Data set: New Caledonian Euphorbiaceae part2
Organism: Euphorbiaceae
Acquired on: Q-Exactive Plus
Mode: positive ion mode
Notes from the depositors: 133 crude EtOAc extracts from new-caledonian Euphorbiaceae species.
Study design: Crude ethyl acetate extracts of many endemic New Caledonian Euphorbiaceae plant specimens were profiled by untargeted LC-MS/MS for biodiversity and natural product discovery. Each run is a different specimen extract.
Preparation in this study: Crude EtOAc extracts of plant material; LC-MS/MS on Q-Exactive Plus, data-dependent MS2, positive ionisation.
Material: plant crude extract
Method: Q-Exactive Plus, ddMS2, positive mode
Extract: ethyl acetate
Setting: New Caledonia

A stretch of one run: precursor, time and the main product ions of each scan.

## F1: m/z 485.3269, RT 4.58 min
81.070 | 31
95.086 | 86
107.086 | 46
109.101 | 46
119.086 | 53
121.101 | 71
133.101 | 38
135.117 | 32
147.117 | 37
159.117 | 34
161.133 | 29
173.133 | 54
175.148 | 36
187.149 | 48
421.310 | 100
439.322 | 63
449.310 | 33
467.321 | 54

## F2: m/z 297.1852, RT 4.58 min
81.070 | 48
95.086 | 20
99.081 | 33
109.102 | 13
173.096 | 43
187.112 | 37
199.112 | 48
209.097 | 12
211.112 | 38
213.128 | 25
215.107 | 19
223.112 | 16
227.107 | 18
237.127 | 36
241.123 | 18
269.190 | 14
279.174 | 39
297.185 | 100

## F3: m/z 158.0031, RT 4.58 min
55.935 | 16
74.938 | 8
76.934 | 5
78.998 | 19
88.969 | 3
90.948 | 4
97.008 | 28
102.092 | 4
106.992 | 100
107.951 | 4
115.964 | 21
117.960 | 16
125.003 | 91
128.951 | 23
133.975 | 3
135.946 | 11
146.961 | 5
153.956 | 3

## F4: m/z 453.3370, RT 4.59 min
93.071 | 53
95.086 | 100
107.086 | 82
109.102 | 80
119.086 | 84
121.101 | 92
133.101 | 96
135.117 | 70
145.101 | 73
147.117 | 72
159.117 | 76
161.133 | 54
173.133 | 55
185.133 | 53
187.148 | 63
189.164 | 54
201.164 | 65
453.335 | 58

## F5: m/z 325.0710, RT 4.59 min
64.061 | 2
281.044 | 8
282.051 | 6
297.076 | 8
310.047 | 83
311.051 | 10
325.071 | 100

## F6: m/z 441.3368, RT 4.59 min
81.070 | 59
95.086 | 100
107.086 | 73
109.102 | 68
119.086 | 53
121.101 | 87
123.117 | 52
133.101 | 62
135.117 | 66
145.101 | 49
147.117 | 63
149.133 | 36
159.117 | 49
161.133 | 51
173.133 | 49
175.148 | 37
187.148 | 39
189.164 | 37

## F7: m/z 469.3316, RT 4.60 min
95.086 | 25
107.086 | 24
109.101 | 25
119.086 | 25
121.101 | 25
133.101 | 42
135.117 | 35
147.117 | 21
149.133 | 22
173.132 | 34
175.148 | 36
187.148 | 30
189.164 | 48
215.144 | 30
217.159 | 20
405.316 | 39
451.322 | 100
452.326 | 24

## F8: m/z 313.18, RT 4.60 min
55.055 | 5
83.086 | 4
85.065 | 4
95.086 | 4
187.075 | 7
199.076 | 5
211.112 | 6
213.091 | 7
215.107 | 4
225.091 | 8
225.127 | 5
227.107 | 6
243.102 | 8
267.174 | 13
277.159 | 4
285.185 | 9
295.169 | 17
313.180 | 100

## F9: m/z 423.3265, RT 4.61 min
81.071 | 54
95.086 | 87
107.086 | 100
109.102 | 84
119.086 | 82
121.101 | 92
133.101 | 81
135.117 | 77
145.101 | 69
147.117 | 68
159.117 | 72
161.133 | 62
163.112 | 50
173.133 | 58
175.148 | 51
185.132 | 47
187.148 | 61
201.164 | 51

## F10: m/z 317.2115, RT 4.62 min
83.086 | 6
95.086 | 6
109.102 | 5
121.102 | 6
163.075 | 33
175.075 | 11
187.075 | 16
189.091 | 9
203.107 | 100
204.110 | 10
215.107 | 10
229.122 | 25
239.143 | 6
257.153 | 9
257.191 | 7
285.186 | 6
299.200 | 10
317.211 | 40

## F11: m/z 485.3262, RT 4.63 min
95.086 | 100
107.086 | 51
109.102 | 60
119.086 | 71
121.101 | 62
133.101 | 64
135.117 | 50
145.101 | 41
147.117 | 45
159.117 | 87
161.133 | 45
173.132 | 63
175.148 | 49
185.133 | 42
187.148 | 62
189.165 | 46
201.163 | 42
421.310 | 57

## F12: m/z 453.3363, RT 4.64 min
81.070 | 54
95.086 | 100
105.070 | 51
107.086 | 87
109.102 | 91
119.086 | 77
121.101 | 97
133.101 | 76
135.117 | 57
145.101 | 56
147.117 | 70
159.117 | 68
161.133 | 61
173.132 | 53
185.133 | 54
187.148 | 58
199.148 | 55
201.164 | 50

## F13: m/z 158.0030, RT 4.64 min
55.935 | 16
74.938 | 8
76.934 | 6
78.998 | 20
88.969 | 3
90.948 | 3
97.008 | 26
102.092 | 3
106.992 | 100
107.951 | 3
115.964 | 22
117.960 | 16
125.003 | 85
128.951 | 21
133.975 | 3
135.945 | 11
146.961 | 6
153.956 | 3

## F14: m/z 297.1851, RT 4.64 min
95.086 | 18
109.101 | 18
199.112 | 16
201.091 | 18
209.096 | 18
213.091 | 19
213.127 | 16
215.107 | 19
223.112 | 28
227.107 | 33
237.127 | 30
239.143 | 14
241.122 | 39
255.138 | 26
255.174 | 17
269.154 | 17
279.174 | 46
297.185 | 100

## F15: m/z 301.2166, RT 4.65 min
81.070 | 9
95.086 | 32
109.102 | 14
123.117 | 8
133.065 | 25
147.080 | 13
159.080 | 11
175.112 | 100
176.115 | 10
185.096 | 10
187.112 | 18
189.127 | 62
199.112 | 10
201.127 | 46
213.127 | 8
241.158 | 13
283.205 | 8
301.216 | 10

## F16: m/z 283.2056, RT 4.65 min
69.071 | 30
81.070 | 12
83.086 | 13
95.086 | 48
109.102 | 23
133.065 | 14
145.101 | 67
175.112 | 100
185.096 | 16
187.112 | 47
195.117 | 11
196.112 | 25
201.127 | 14
214.122 | 16
227.143 | 12
241.159 | 18
250.172 | 14
283.205 | 59

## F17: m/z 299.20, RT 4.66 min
81.070 | 36
85.065 | 63
95.086 | 37
123.117 | 66
135.117 | 36
147.080 | 32
173.096 | 75
175.112 | 34
187.112 | 44
189.127 | 53
197.096 | 64
201.128 | 59
211.112 | 64
239.143 | 34
253.159 | 100
255.174 | 31
281.189 | 39
299.199 | 84

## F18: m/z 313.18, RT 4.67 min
64.025 | 15
69.070 | 15
95.086 | 14
109.102 | 35
197.096 | 24
199.075 | 51
211.112 | 66
213.091 | 16
225.091 | 32
225.127 | 16
227.107 | 15
239.107 | 17
253.159 | 84
267.174 | 84
295.169 | 100
296.172 | 15
299.164 | 56
313.179 | 52

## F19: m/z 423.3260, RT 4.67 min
81.070 | 61
95.086 | 95
105.070 | 51
107.086 | 76
109.101 | 63
119.086 | 88
121.101 | 100
133.101 | 77
135.117 | 60
145.101 | 64
147.117 | 68
159.117 | 70
161.133 | 59
171.117 | 50
173.133 | 59
175.148 | 47
185.133 | 63
187.148 | 87

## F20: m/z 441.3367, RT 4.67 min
81.070 | 58
95.086 | 100
107.086 | 62
109.101 | 73
119.086 | 67
121.101 | 73
123.117 | 48
133.101 | 60
135.117 | 72
145.101 | 57
147.117 | 75
159.117 | 65
161.132 | 61
171.117 | 39
173.132 | 44
175.148 | 45
187.148 | 54
189.164 | 39

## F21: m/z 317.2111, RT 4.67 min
121.101 | 8
123.044 | 23
123.117 | 29
137.060 | 11
149.060 | 25
161.060 | 9
165.091 | 27
165.127 | 65
166.131 | 12
189.091 | 10
191.107 | 9
211.112 | 5
219.138 | 7
231.138 | 100
232.141 | 26
275.164 | 9
299.200 | 16
300.204 | 7

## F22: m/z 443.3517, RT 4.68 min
81.070 | 54
95.086 | 100
97.065 | 72
107.086 | 61
109.101 | 69
119.086 | 47
121.101 | 79
123.117 | 46
133.101 | 49
135.117 | 75
147.117 | 53
149.133 | 44
159.117 | 48
161.132 | 53
189.164 | 46
191.179 | 49
397.310 | 53
425.344 | 41

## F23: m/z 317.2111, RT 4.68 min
64.027 | 8
95.086 | 6
121.102 | 7
123.044 | 17
123.117 | 25
137.060 | 8
149.060 | 21
161.060 | 8
165.055 | 6
165.091 | 26
165.127 | 58
189.091 | 8
191.107 | 8
219.138 | 6
231.138 | 100
232.141 | 11
275.164 | 9
299.200 | 18

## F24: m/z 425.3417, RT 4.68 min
69.071 | 42
81.070 | 65
95.086 | 100
107.086 | 50
109.102 | 71
119.086 | 41
121.101 | 58
123.117 | 53
133.101 | 60
135.117 | 54
137.133 | 44
147.117 | 46
149.133 | 40
159.117 | 40
161.133 | 64
173.132 | 37
227.179 | 35
425.342 | 50

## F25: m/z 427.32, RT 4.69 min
81.071 | 47
93.070 | 36
95.086 | 85
107.086 | 52
109.102 | 71
119.086 | 47
121.101 | 68
123.117 | 36
133.102 | 63
135.117 | 51
143.086 | 37
145.101 | 100
147.117 | 46
159.117 | 67
161.133 | 66
185.133 | 98
189.164 | 34
203.143 | 69

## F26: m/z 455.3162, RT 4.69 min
81.071 | 50
95.086 | 87
107.086 | 63
109.102 | 100
119.086 | 62
121.102 | 89
133.101 | 58
135.117 | 76
145.101 | 51
147.117 | 66
159.117 | 61
161.133 | 59
173.133 | 48
175.148 | 48
185.133 | 71
187.148 | 56
189.164 | 42
203.144 | 53

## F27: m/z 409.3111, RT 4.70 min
95.086 | 64
107.086 | 50
109.102 | 54
119.086 | 55
121.102 | 61
133.101 | 60
135.117 | 44
143.086 | 42
145.101 | 100
147.117 | 57
149.133 | 33
159.117 | 77
161.133 | 55
173.133 | 39
175.112 | 33
185.133 | 91
187.148 | 42
203.143 | 57

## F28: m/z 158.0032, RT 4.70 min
55.935 | 16
72.938 | 3
74.938 | 8
76.934 | 6
78.998 | 20
90.948 | 3
97.008 | 28
102.092 | 5
106.992 | 100
107.951 | 3
115.964 | 24
117.960 | 17
125.003 | 88
128.951 | 21
133.975 | 3
135.946 | 10
146.961 | 6
153.956 | 3

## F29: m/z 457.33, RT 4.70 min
64.062 | 40
81.070 | 51
93.070 | 37
95.086 | 76
107.086 | 60
109.102 | 59
119.086 | 53
121.102 | 100
123.117 | 32
133.101 | 73
135.117 | 50
145.102 | 33
147.117 | 48
159.117 | 50
161.133 | 42
173.133 | 33
185.133 | 35
187.148 | 38

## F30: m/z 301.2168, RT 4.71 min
69.071 | 16
81.070 | 13
95.086 | 20
109.101 | 16
121.101 | 12
123.117 | 23
137.060 | 54
163.075 | 21
165.091 | 51
175.112 | 16
187.112 | 14
191.107 | 21
199.112 | 21
205.122 | 100
217.122 | 45
231.138 | 41
283.205 | 18
301.215 | 22

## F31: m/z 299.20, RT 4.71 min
64.084 | 15
95.086 | 16
123.117 | 20
135.117 | 15
147.117 | 13
187.075 | 15
191.106 | 13
197.096 | 14
203.106 | 16
211.112 | 16
215.107 | 18
229.087 | 13
229.122 | 18
243.137 | 12
253.195 | 13
257.118 | 13
257.153 | 12
299.200 | 100

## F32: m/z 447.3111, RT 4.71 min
95.086 | 61
107.086 | 79
109.102 | 51
119.086 | 81
121.101 | 74
133.101 | 100
135.117 | 85
147.117 | 75
149.133 | 51
159.117 | 54
161.132 | 53
173.132 | 53
177.127 | 58
187.148 | 59
195.138 | 56
229.158 | 100
393.279 | 78
411.288 | 61

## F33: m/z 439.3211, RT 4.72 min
85.065 | 41
95.086 | 76
107.086 | 60
109.102 | 69
119.086 | 52
121.101 | 74
133.101 | 57
135.081 | 59
135.117 | 51
137.096 | 100
145.101 | 41
147.117 | 43
149.096 | 47
159.117 | 53
161.132 | 42
173.133 | 56
175.148 | 34
187.148 | 39

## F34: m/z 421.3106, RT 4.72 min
85.065 | 74
95.086 | 87
107.086 | 83
109.101 | 57
119.086 | 62
121.101 | 81
133.101 | 100
137.096 | 74
145.101 | 61
147.117 | 53
149.096 | 65
159.117 | 71
161.133 | 60
171.117 | 54
173.132 | 91
185.132 | 66
187.148 | 61
421.305 | 67

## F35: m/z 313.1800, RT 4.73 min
69.071 | 8
81.070 | 8
95.086 | 8
109.102 | 28
197.096 | 8
199.075 | 45
201.092 | 8
211.112 | 11
213.091 | 19
225.091 | 31
227.106 | 12
229.086 | 9
239.107 | 14
255.138 | 18
267.174 | 52
295.169 | 100
296.173 | 12
313.180 | 28

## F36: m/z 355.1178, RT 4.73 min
64.096 | 3
131.049 | 16
135.044 | 100
136.047 | 5
161.060 | 11
173.059 | 3
231.081 | 2
261.091 | 6
289.086 | 5

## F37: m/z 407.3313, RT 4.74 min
69.071 | 44
81.070 | 54
95.086 | 100
107.086 | 86
109.101 | 66
119.086 | 62
121.101 | 63
133.101 | 67
135.117 | 52
145.101 | 55
159.117 | 59
173.133 | 44
185.132 | 46
187.148 | 73
201.164 | 66
213.164 | 52
389.321 | 62
407.332 | 75

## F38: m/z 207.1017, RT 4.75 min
64.030 | 2
105.070 | 2
115.964 | 9
133.101 | 5
161.096 | 100
162.099 | 8
184.969 | 5
189.091 | 87
190.094 | 9
207.101 | 12

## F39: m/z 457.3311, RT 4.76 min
81.070 | 68
93.070 | 46
95.086 | 90
107.086 | 91
109.102 | 74
119.086 | 65
121.101 | 100
123.117 | 39
133.101 | 94
135.117 | 71
145.101 | 60
147.117 | 70
159.117 | 53
161.133 | 65
173.133 | 58
175.148 | 55
185.133 | 40
189.164 | 43

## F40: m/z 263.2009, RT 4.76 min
69.071 | 16
95.086 | 17
97.065 | 63
107.086 | 16
109.102 | 25
123.117 | 77
125.060 | 28
135.117 | 15
149.096 | 38
149.132 | 16
163.112 | 17
175.112 | 19
175.148 | 17
187.148 | 40
189.128 | 16
227.179 | 25
245.190 | 100
263.201 | 18

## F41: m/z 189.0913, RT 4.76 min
95.086 | 3
105.070 | 10
119.086 | 4
121.065 | 4
133.101 | 16
143.086 | 2
146.073 | 9
147.081 | 2
147.117 | 2
161.096 | 100
162.100 | 8
174.068 | 5
189.091 | 36

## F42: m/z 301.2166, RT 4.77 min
81.071 | 13
93.070 | 23
95.086 | 23
107.086 | 76
109.102 | 41
111.081 | 14
121.102 | 54
123.117 | 28
131.086 | 18
147.080 | 14
149.096 | 100
205.086 | 20
255.210 | 13
261.021 | 30
279.032 | 35
283.206 | 19
297.043 | 15
301.216 | 73

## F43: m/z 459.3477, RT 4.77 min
81.071 | 48
95.086 | 95
107.086 | 90
109.102 | 86
119.086 | 73
121.102 | 100
123.117 | 53
133.101 | 79
135.117 | 81
145.102 | 52
147.117 | 67
149.133 | 54
159.117 | 67
161.133 | 63
173.133 | 74
175.148 | 47
187.149 | 65
209.154 | 50

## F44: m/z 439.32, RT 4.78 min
81.071 | 63
93.071 | 47
95.086 | 100
107.086 | 81
109.102 | 85
119.086 | 80
121.102 | 93
133.102 | 76
135.117 | 66
145.102 | 53
147.117 | 57
149.133 | 43
159.117 | 64
161.133 | 61
173.133 | 58
187.149 | 58
189.164 | 64
201.164 | 42

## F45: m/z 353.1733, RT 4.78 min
65.885 | 1
65.889 | 1
69.071 | 1
81.071 | 1
95.086 | 1
109.102 | 1
119.087 | 1
133.102 | 1
135.045 | 3
173.134 | 1
335.163 | 14
336.167 | 2
353.173 | 100

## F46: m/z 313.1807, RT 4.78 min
69.071 | 10
81.071 | 7
109.102 | 28
197.096 | 8
199.076 | 50
201.091 | 9
211.112 | 13
213.091 | 16
225.092 | 31
227.107 | 14
229.086 | 11
239.107 | 14
267.175 | 59
268.178 | 8
277.159 | 7
295.170 | 100
296.173 | 15
313.180 | 13

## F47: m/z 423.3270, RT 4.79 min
81.071 | 61
93.070 | 47
95.086 | 100
105.070 | 45
107.086 | 88
109.102 | 76
119.086 | 76
121.102 | 90
133.101 | 88
135.117 | 70
145.101 | 81
147.117 | 79
159.117 | 85
161.133 | 54
173.133 | 47
187.148 | 81
189.164 | 53
201.164 | 54

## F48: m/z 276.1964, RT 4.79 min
60.045 | 30
81.071 | 44
95.086 | 29
107.086 | 68
108.081 | 56
109.065 | 21
109.102 | 24
110.097 | 32
111.081 | 20
150.092 | 58
159.117 | 32
187.148 | 31
189.164 | 28
199.148 | 93
216.175 | 22
217.159 | 50
234.186 | 51
276.196 | 100

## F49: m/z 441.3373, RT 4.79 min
64.030 | 40
81.070 | 42
95.086 | 100
107.086 | 70
109.102 | 83
119.086 | 54
121.101 | 67
133.101 | 49
135.117 | 62
145.101 | 38
147.117 | 54
149.133 | 38
159.117 | 54
161.133 | 42
175.148 | 37
187.148 | 40
189.164 | 44
441.338 | 52

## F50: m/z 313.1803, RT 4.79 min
55.055 | 13
69.071 | 13
81.071 | 10
83.086 | 16
109.102 | 40
199.076 | 63
200.079 | 19
211.112 | 14
213.091 | 19
225.091 | 35
226.095 | 14
227.107 | 55
239.107 | 16
267.175 | 62
268.178 | 31
295.170 | 100
296.173 | 56
313.180 | 12

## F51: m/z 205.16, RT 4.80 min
81.070 | 100
93.070 | 20
95.086 | 36
97.065 | 74
105.070 | 31
107.086 | 50
111.081 | 19
119.086 | 38
125.096 | 18
131.086 | 23
133.101 | 25
145.101 | 41
147.117 | 54
159.117 | 35
161.132 | 27
187.075 | 26
187.148 | 48
205.159 | 46

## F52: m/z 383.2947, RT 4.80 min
81.070 | 20
93.070 | 19
95.086 | 31
105.070 | 15
107.086 | 26
109.101 | 26
119.086 | 35
121.101 | 24
133.101 | 27
135.117 | 21
137.096 | 22
145.101 | 47
147.117 | 18
159.117 | 20
161.132 | 16
163.112 | 100
177.127 | 29
383.294 | 32

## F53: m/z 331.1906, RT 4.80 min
55.055 | 22
83.086 | 23
95.086 | 21
123.117 | 20
189.091 | 35
190.062 | 25
204.114 | 26
205.086 | 27
205.122 | 48
216.115 | 50
219.138 | 43
227.107 | 31
231.138 | 23
271.169 | 100
283.169 | 89
286.192 | 34
299.164 | 28
331.190 | 96

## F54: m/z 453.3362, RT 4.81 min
81.070 | 50
95.086 | 100
107.086 | 76
109.102 | 80
119.086 | 85
121.102 | 83
133.101 | 75
135.117 | 59
145.101 | 49
147.117 | 68
159.117 | 48
161.133 | 56
173.133 | 64
175.149 | 49
185.133 | 45
187.148 | 67
189.164 | 63
201.164 | 78

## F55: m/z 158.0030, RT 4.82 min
55.935 | 15
74.938 | 11
76.934 | 7
78.998 | 20
90.948 | 4
97.008 | 29
102.092 | 4
106.992 | 100
107.951 | 3
115.964 | 28
117.960 | 21
125.003 | 96
128.951 | 19
133.975 | 4
135.946 | 10
135.970 | 3
146.961 | 5
153.956 | 3

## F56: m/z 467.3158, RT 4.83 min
95.086 | 91
107.086 | 73
109.101 | 82
119.086 | 95
121.101 | 100
133.101 | 87
135.117 | 63
145.101 | 75
147.117 | 83
159.117 | 69
161.133 | 69
173.132 | 74
187.148 | 65
201.163 | 93
215.143 | 63
301.217 | 67
421.311 | 65
467.323 | 73

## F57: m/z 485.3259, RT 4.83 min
95.086 | 30
109.102 | 14
119.086 | 24
121.101 | 16
133.101 | 13
147.117 | 15
159.117 | 13
173.133 | 17
175.148 | 28
187.148 | 35
189.164 | 20
205.159 | 53
215.143 | 20
233.153 | 45
421.310 | 30
439.321 | 100
440.324 | 22
485.326 | 33

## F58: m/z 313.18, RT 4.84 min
55.055 | 32
69.071 | 16
83.086 | 41
95.086 | 16
109.101 | 35
199.075 | 44
211.112 | 28
213.091 | 18
213.128 | 21
225.091 | 34
225.126 | 14
227.106 | 29
239.106 | 16
253.158 | 21
267.174 | 57
295.169 | 100
299.164 | 19
313.179 | 33

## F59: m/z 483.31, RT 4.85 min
95.086 | 78
107.086 | 73
119.086 | 99
121.101 | 69
133.101 | 90
147.117 | 82
161.132 | 57
163.148 | 71
173.133 | 71
175.148 | 86
187.148 | 88
189.128 | 88
189.164 | 55
191.143 | 65
201.164 | 59
203.143 | 70
217.159 | 100
419.294 | 68

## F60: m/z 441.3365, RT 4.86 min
69.070 | 40
81.070 | 74
95.086 | 100
107.086 | 76
109.102 | 76
119.086 | 55
121.101 | 82
123.117 | 42
133.101 | 59
135.117 | 56
145.101 | 45
147.117 | 55
149.132 | 45
159.117 | 45
161.133 | 60
175.148 | 41
187.148 | 50
205.159 | 40

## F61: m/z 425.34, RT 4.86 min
81.070 | 58
93.070 | 35
95.086 | 100
105.070 | 35
107.086 | 61
109.102 | 59
119.086 | 44
121.101 | 61
133.101 | 64
135.117 | 53
137.133 | 40
147.117 | 55
149.133 | 36
159.117 | 36
161.133 | 59
175.148 | 36
189.164 | 36
191.180 | 41

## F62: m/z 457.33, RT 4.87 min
81.070 | 47
95.086 | 100
107.086 | 43
109.102 | 52
119.086 | 39
121.101 | 44
123.117 | 30
133.102 | 32
135.117 | 34
137.133 | 28
145.102 | 24
147.117 | 33
149.132 | 24
161.133 | 28
163.148 | 26
187.149 | 36
189.164 | 30
439.321 | 24

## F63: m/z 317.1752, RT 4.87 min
60.045 | 8
95.086 | 13
109.102 | 9
187.076 | 11
191.070 | 45
201.091 | 5
205.086 | 100
206.090 | 9
219.102 | 19
225.091 | 9
243.102 | 80
244.105 | 7
257.117 | 7
275.164 | 15
281.154 | 12
299.165 | 33
300.168 | 5
317.175 | 5

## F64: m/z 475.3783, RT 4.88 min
81.070 | 27
95.086 | 93
107.086 | 34
109.101 | 81
111.081 | 23
119.086 | 34
121.102 | 41
123.117 | 100
133.101 | 31
135.081 | 27
135.117 | 46
147.117 | 35
149.096 | 26
149.133 | 28
161.133 | 30
189.164 | 32
199.149 | 24
217.159 | 47

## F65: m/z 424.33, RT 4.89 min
69.071 | 72
81.070 | 75
95.086 | 100
107.086 | 76
109.102 | 82
119.086 | 74
121.101 | 80
123.117 | 48
133.101 | 84
135.117 | 67
145.101 | 57
147.117 | 65
159.117 | 64
161.133 | 69
173.133 | 53
185.133 | 48
187.148 | 58
199.148 | 46

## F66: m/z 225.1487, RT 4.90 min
57.071 | 100
64.060 | 9
79.055 | 10
85.065 | 18
95.086 | 9
105.070 | 15
107.086 | 23
121.101 | 6
123.081 | 37
133.065 | 7
151.076 | 77
152.079 | 6
161.133 | 10
169.086 | 74
170.089 | 5
189.128 | 10
207.138 | 10
225.148 | 96

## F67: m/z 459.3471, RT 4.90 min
81.070 | 24
95.086 | 49
107.086 | 31
109.102 | 39
119.086 | 100
121.101 | 39
123.117 | 15
133.102 | 18
135.081 | 25
135.117 | 33
137.132 | 18
145.101 | 15
147.117 | 17
149.132 | 20
177.164 | 20
187.148 | 15
191.180 | 19
441.337 | 46

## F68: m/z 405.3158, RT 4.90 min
69.070 | 40
81.070 | 40
95.086 | 75
107.086 | 55
109.101 | 92
119.086 | 58
121.101 | 52
133.101 | 69
145.101 | 45
147.117 | 42
159.117 | 50
161.133 | 46
173.132 | 46
185.132 | 44
187.148 | 51
199.148 | 54
201.164 | 46
405.315 | 100

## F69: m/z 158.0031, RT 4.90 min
55.935 | 15
74.938 | 9
76.934 | 7
78.998 | 20
88.969 | 3
90.948 | 3
97.008 | 28
102.092 | 5
106.992 | 100
107.951 | 3
115.964 | 24
117.960 | 19
125.003 | 93
128.951 | 19
133.975 | 4
135.945 | 8
135.970 | 3
146.961 | 5

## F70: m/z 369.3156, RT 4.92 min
81.070 | 61
93.070 | 35
95.086 | 56
105.070 | 25
107.086 | 51
109.102 | 45
119.086 | 35
121.101 | 52
133.101 | 33
135.117 | 79
147.117 | 100
149.132 | 46
161.132 | 58
163.148 | 54
189.164 | 31
215.179 | 24
229.195 | 23
369.316 | 28

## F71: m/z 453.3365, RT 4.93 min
95.086 | 83
107.086 | 66
109.101 | 46
119.086 | 94
121.101 | 90
133.101 | 61
135.117 | 48
145.101 | 53
147.117 | 54
159.117 | 48
161.132 | 53
175.148 | 100
177.164 | 45
187.148 | 67
189.164 | 95
201.163 | 89
213.164 | 54
215.179 | 58

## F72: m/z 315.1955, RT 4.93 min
99.081 | 34
109.102 | 14
147.044 | 16
171.081 | 18
187.076 | 18
187.112 | 20
189.091 | 47
203.107 | 17
205.086 | 15
211.112 | 16
215.107 | 14
227.142 | 15
229.122 | 100
255.138 | 20
269.190 | 13
271.169 | 14
273.149 | 56
315.194 | 17

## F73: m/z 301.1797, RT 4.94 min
83.086 | 4
95.086 | 3
121.029 | 3
123.117 | 11
163.076 | 3
171.080 | 10
175.076 | 3
185.096 | 4
187.075 | 3
199.112 | 3
205.086 | 4
213.090 | 3
241.159 | 5
259.169 | 100
260.173 | 12
283.169 | 25
284.172 | 4
301.180 | 65

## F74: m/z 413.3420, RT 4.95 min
69.071 | 12
81.070 | 67
93.070 | 14
95.086 | 100
107.086 | 20
109.102 | 37
119.086 | 17
121.101 | 23
123.117 | 29
133.101 | 18
135.117 | 23
137.133 | 88
145.101 | 14
147.117 | 24
149.132 | 17
159.117 | 12
161.133 | 36
189.164 | 12
